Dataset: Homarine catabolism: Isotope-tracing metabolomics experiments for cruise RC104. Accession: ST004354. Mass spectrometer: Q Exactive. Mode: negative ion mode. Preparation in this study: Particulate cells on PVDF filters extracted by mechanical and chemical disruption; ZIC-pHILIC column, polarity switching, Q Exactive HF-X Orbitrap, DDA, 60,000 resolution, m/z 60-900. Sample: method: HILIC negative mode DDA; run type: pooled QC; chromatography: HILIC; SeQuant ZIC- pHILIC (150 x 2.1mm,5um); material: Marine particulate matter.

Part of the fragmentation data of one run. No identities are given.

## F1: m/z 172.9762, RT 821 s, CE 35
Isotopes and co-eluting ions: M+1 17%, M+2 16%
very strong (over 50%): 74.9926, 90.9702, 132.9834, 172.9762. strong (15 to 50%): 154.9467, 154.9588. medium (4 to 15%): 65.0133, 91.0290, 132.0558, 133.9842, 146.0350.

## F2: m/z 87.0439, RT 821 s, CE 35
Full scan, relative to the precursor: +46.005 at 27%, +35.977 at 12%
very strong (over 50%): 87.0440. medium (4 to 15%): 58.0864, 73.0593.

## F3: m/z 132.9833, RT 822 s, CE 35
very strong (over 50%): 71.0127, 115.0026, 132.9834. medium (4 to 15%): 72.9920, 74.9926, 89.0233, 93.0003.

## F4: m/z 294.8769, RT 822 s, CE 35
very strong (over 50%): 74.9926, 281.8875, 294.8770. strong (15 to 50%): 220.8459, 242.9006, 248.9016, 261.8913, 264.9359, 268.9202, 281.9095. medium (4 to 15%): 55.9488, 128.1366, 252.1419, 268.8976.

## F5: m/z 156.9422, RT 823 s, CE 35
very strong (over 50%): 90.9702. medium (4 to 15%): 74.9926, 93.0528, 130.0401, 156.9424.

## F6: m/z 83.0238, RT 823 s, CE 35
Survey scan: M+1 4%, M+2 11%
very strong (over 50%): 83.0239. weak (up to 4%): 65.0133, 68.0004, 72.0425.

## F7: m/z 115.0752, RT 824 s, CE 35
very strong (over 50%): 115.0753. strong (15 to 50%): 71.0126, 71.0490, 74.9926. medium (4 to 15%): 54.0213, 73.0395, 89.0134, 97.9301. weak (up to 4%): 67.0597, 87.0377.

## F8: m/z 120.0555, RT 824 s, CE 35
very strong (over 50%): 120.0556. medium (4 to 15%): 61.9872, 94.9920. weak (up to 4%): 65.0133, 79.0289.

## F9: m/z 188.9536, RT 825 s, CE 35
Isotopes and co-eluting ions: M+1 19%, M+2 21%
very strong (over 50%): 148.9610. strong (15 to 50%): 74.9926. medium (4 to 15%): 90.9701, 132.9834, 174.9404, 188.9539.

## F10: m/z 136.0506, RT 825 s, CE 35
very strong (over 50%): 61.9872, 96.0318, 119.0160, 136.0506. strong (15 to 50%): 54.9831, 63.9612, 64.9693, 65.0134, 67.0289, 74.0227, 95.0238, 109.0395, 118.0128, 118.0401.

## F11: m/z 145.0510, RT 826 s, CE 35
very strong (over 50%): 118.0399. strong (15 to 50%): 145.0509. medium (4 to 15%): 54.9802, 61.9372, 64.0181, 65.0133, 77.0134, 100.9248, 107.1374, 141.0958, 142.0379.

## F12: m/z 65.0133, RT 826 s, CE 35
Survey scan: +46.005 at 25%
very strong (over 50%): 65.0133. weak (up to 4%): 63.9614, 64.0055, 64.9691.

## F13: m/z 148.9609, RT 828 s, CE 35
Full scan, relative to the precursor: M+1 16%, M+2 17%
very strong (over 50%): 74.9926, 148.9610.

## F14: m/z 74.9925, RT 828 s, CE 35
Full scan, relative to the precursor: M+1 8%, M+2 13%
very strong (over 50%): 74.9926. weak (up to 4%): 59.9661.

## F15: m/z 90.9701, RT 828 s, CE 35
very strong (over 50%): 90.9702. medium (4 to 15%): 74.9896. weak (up to 4%): 50.0024, 59.9662, 64.0182, 67.0770, 75.9289, 75.9609.

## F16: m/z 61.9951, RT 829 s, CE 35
very strong (over 50%): 61.9872. strong (15 to 50%): 61.9951.

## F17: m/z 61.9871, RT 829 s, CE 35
very strong (over 50%): 61.9872. strong (15 to 50%): 61.9951.

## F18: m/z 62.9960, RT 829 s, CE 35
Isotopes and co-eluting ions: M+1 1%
very strong (over 50%): 62.9961. weak (up to 4%): 60.9919.

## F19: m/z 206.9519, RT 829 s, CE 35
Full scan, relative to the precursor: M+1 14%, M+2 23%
very strong (over 50%): 206.9520. medium (4 to 15%): 132.9834. weak (up to 4%): 74.9927, 148.9609, 188.9415.

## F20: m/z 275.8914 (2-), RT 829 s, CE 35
very strong (over 50%): 236.9220, 249.9121. strong (15 to 50%): 249.9282, 250.4127, 262.9017, 262.9176, 271.9065. medium (4 to 15%): 74.9926, 84.0591, 106.0009, 117.8692, 139.2559, 190.9745, 209.9502, 223.9325, 224.4333, 236.9377, 237.4230, 245.9276, 249.4308, 249.9426, 249.9670, 253.9132, 262.3921, 262.4201, 341.8708, 429.8511, 440.4296.

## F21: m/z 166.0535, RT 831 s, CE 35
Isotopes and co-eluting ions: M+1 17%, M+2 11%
very strong (over 50%): 166.0537. strong (15 to 50%): 79.9562. weak (up to 4%): 80.9640, 122.0318, 124.0506.

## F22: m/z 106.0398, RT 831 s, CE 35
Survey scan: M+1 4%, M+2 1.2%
very strong (over 50%): 106.0399. medium (4 to 15%): 64.0181, 65.0133. weak (up to 4%): 59.9953, 73.0161, 73.0403, 79.0290, 102.9222, 103.9191.

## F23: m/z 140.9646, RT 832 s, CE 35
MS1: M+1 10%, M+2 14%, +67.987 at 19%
very strong (over 50%): 74.9926. medium (4 to 15%): 63.9613.

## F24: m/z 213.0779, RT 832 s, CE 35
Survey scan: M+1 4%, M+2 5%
very strong (over 50%): 213.0781. strong (15 to 50%): 64.9691. medium (4 to 15%): 63.9612, 142.0042, 147.0999, 149.1156. weak (up to 4%): 65.9685, 66.9649, 92.0494, 93.0527, 136.0428, 137.0462, 141.0006, 148.1123, 156.0116, 157.0154.

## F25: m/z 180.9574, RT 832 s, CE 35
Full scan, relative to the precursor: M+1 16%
very strong (over 50%): 74.9926. strong (15 to 50%): 140.9647, 158.9754. medium (4 to 15%): 93.0334, 137.0236.

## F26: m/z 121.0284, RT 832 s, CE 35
very strong (over 50%): 94.9919, 121.0284. strong (15 to 50%): 93.0334. medium (4 to 15%): 55.0828, 65.9974, 103.9190, 106.0162, 118.8386.

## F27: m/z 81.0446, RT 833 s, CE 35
very strong (over 50%): 81.0446. strong (15 to 50%): 65.0133. medium (4 to 15%): 64.0180. weak (up to 4%): 78.9579.

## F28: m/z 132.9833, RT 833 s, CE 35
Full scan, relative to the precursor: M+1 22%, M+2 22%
very strong (over 50%): 132.9833. medium (4 to 15%): 71.0126, 74.9925, 93.0001, 115.0025. weak (up to 4%): 64.0180, 65.0133, 67.0289, 71.0841, 72.9918, 74.9896, 82.0400, 89.0233, 91.0288, 92.0323, 92.1065, 106.0398.

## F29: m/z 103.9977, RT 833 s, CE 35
very strong (over 50%): 60.0079. medium (4 to 15%): 53.9087, 58.9667, 79.0869, 83.0071.

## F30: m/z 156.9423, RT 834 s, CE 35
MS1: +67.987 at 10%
very strong (over 50%): 90.9702. medium (4 to 15%): 74.9926, 93.0527, 156.9424.

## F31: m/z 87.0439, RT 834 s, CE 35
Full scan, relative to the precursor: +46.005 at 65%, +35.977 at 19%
very strong (over 50%): 87.0440. medium (4 to 15%): 52.8237, 57.7238, 58.7515, 59.4754, 61.1772, 64.2918, 64.9099, 66.1717, 66.2584, 66.3024, 74.2825.

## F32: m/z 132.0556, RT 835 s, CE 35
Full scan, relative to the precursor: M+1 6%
very strong (over 50%): 67.0290, 91.0290, 132.0557. strong (15 to 50%): 81.0446, 105.0446. medium (4 to 15%): 58.0287, 64.0182, 65.0134, 71.0127, 74.9927, 77.0134, 88.0392, 93.0002, 115.0026.

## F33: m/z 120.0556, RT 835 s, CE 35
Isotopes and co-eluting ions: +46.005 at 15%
very strong (over 50%): 120.0557. medium (4 to 15%): 61.9871, 94.9919. weak (up to 4%): 65.0132, 69.0050, 69.0430, 79.0290, 80.0487, 105.0324, 107.9137.

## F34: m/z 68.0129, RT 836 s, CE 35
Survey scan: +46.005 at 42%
very strong (over 50%): 68.0130. strong (15 to 50%): 50.0025. medium (4 to 15%): 65.9974.

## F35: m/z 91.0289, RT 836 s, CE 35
very strong (over 50%): 91.0290. strong (15 to 50%): 50.0024, 74.9896. medium (4 to 15%): 59.9660.

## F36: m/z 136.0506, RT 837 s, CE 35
very strong (over 50%): 61.9872, 136.0508. strong (15 to 50%): 63.9612, 78.9577, 83.9269, 88.0349, 94.0400, 96.0316, 104.8721, 106.0399, 109.0396, 118.0399.

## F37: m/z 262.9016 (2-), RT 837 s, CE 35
very strong (over 50%): 222.9148, 249.9120. strong (15 to 50%): 74.9926, 156.9424, 236.9221, 280.9204, 306.8993. medium (4 to 15%): 180.9574, 206.9375, 206.9521, 218.2348, 223.9323, 224.9478, 237.4228, 250.4124, 258.9283, 259.4290, 262.9022, 266.9055, 271.9063, 429.8548.

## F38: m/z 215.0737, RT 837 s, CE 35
very strong (over 50%): 148.9610, 215.0737. strong (15 to 50%): 66.9649. medium (4 to 15%): 65.9571, 143.9998, 144.0081, 147.1000, 149.1155, 174.9404, 188.9541, 192.9512. weak (up to 4%): 74.9926, 92.0493, 93.0527, 132.9833, 138.0387, 142.9965, 159.0110.

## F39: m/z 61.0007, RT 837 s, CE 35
very strong (over 50%): 60.9919.

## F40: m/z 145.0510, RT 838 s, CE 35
very strong (over 50%): 118.0400. strong (15 to 50%): 100.9248, 145.0508. medium (4 to 15%): 57.0190, 62.0788, 63.0413, 65.9820, 67.0137, 75.9811, 76.0622, 77.0134, 83.0492.

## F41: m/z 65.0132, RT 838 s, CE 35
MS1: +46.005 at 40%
very strong (over 50%): 65.0133. weak (up to 4%): 64.0055, 64.9691.

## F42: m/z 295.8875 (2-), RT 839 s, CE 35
very strong (over 50%): 269.9085, 282.8985. strong (15 to 50%): 216.2916, 216.3049, 247.9137, 256.9193, 283.3983, 295.8887. medium (4 to 15%): 63.8132, 63.9503, 74.9927, 75.4410, 86.6312, 236.9228, 249.9127, 257.4183, 260.9038, 269.4206, 269.8942, 269.9213, 270.4090, 270.4240, 282.3876, 283.4149, 382.5870, 443.2850, 495.8280, 541.0404.

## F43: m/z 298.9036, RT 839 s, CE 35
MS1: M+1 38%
very strong (over 50%): 206.9518, 272.9247. strong (15 to 50%): 246.9453, 285.9066, 298.9047. medium (4 to 15%): 74.9927, 188.9543, 214.9331, 243.0132, 258.9441, 259.9557, 263.9118, 267.2574, 267.8659, 272.8985, 285.8790, 290.9554.

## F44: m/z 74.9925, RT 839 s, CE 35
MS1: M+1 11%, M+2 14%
very strong (over 50%): 74.9926. weak (up to 4%): 59.9661.

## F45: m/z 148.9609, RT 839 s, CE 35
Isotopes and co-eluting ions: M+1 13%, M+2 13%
very strong (over 50%): 74.9926, 148.9610.

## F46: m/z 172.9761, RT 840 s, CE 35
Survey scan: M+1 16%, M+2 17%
very strong (over 50%): 74.9926, 90.9702, 132.9833, 172.9761. strong (15 to 50%): 154.9466, 154.9587. medium (4 to 15%): 132.0557, 133.9842.

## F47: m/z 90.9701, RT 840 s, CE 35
very strong (over 50%): 90.9702. medium (4 to 15%): 50.0024, 74.9896. weak (up to 4%): 63.9482.

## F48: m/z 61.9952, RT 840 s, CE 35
very strong (over 50%): 61.9872. strong (15 to 50%): 61.9952.

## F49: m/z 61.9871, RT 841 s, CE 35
very strong (over 50%): 61.9872. strong (15 to 50%): 61.9952.

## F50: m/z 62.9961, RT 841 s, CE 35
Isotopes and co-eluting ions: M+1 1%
very strong (over 50%): 62.9962.

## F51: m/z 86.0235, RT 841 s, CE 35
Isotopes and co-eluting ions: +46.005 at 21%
very strong (over 50%): 86.0236. medium (4 to 15%): 51.6463, 51.6639, 56.3430, 61.3590, 62.8057, 66.4147, 72.1553, 75.2920.
